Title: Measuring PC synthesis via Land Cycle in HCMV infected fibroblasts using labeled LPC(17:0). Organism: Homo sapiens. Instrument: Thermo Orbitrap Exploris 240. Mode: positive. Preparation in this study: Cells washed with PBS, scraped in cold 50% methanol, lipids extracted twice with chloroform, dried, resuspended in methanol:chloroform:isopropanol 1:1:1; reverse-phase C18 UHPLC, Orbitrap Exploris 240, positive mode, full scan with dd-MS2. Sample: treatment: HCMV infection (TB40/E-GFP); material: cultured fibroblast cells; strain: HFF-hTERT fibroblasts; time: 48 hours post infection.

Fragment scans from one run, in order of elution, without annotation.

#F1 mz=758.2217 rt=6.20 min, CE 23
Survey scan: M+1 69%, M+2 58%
#mz	Relative
503.108	565
429.089	562
415.036	464
359.028	378
355.070	426
299.062	1000
295.103	97
281.051	287
239.095	215
225.043	99
221.085	145
184.074	107
167.056	98
149.045	112

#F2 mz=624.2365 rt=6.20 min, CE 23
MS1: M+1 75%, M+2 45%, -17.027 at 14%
#mz	Relative
589.713	729
522.578	679
516.740	695
295.104	1000
221.084	654
155.874	586
140.000	599
106.039	700
71.095	562

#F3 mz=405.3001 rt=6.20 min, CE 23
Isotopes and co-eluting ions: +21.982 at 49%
#mz	Relative
202.066	1000
139.820	558
87.952	628
71.967	552

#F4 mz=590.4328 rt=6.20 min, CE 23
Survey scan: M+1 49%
#mz	Relative
560.261	190
500.321	180
450.085	179
267.092	179
214.775	203
196.000	186
145.005	167
102.128	1000
100.975	204
68.031	213

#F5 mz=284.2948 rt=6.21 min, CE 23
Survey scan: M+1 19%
#mz	Relative
284.294	1000

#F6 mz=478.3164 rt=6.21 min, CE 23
#mz	Relative
273.200	641
202.066	1000
104.023	551
81.037	541
69.906	563
69.020	584

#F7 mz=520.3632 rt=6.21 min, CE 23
#mz	Relative
429.729	868
355.089	890
327.378	993
311.297	879
244.262	899
139.039	887
115.100	944
113.017	886
70.879	1000
64.068	940

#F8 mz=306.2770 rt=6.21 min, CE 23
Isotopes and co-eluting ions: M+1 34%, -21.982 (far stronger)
#mz	Relative
306.276	1000
212.973	194
150.019	159
88.978	162
81.912	149

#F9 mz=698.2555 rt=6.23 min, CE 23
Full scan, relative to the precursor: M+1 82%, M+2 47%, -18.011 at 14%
#mz	Relative
409.430	624
404.041	450
369.124	1000
239.095	879
221.084	661
127.152	433

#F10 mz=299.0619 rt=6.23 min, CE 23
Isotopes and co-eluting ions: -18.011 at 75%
#mz	Relative
299.062	972
225.127	1000

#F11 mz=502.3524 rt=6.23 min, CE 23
#mz	Relative
415.036	899
382.117	523
299.062	1000
90.060	573
71.077	467
66.999	483

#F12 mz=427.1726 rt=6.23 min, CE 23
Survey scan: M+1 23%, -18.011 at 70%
#mz	Relative
427.173	1000
425.241	49
405.120	45
207.087	42
202.066	83
190.105	45
175.093	50
158.149	40
67.915	44
58.012	52
53.031	45
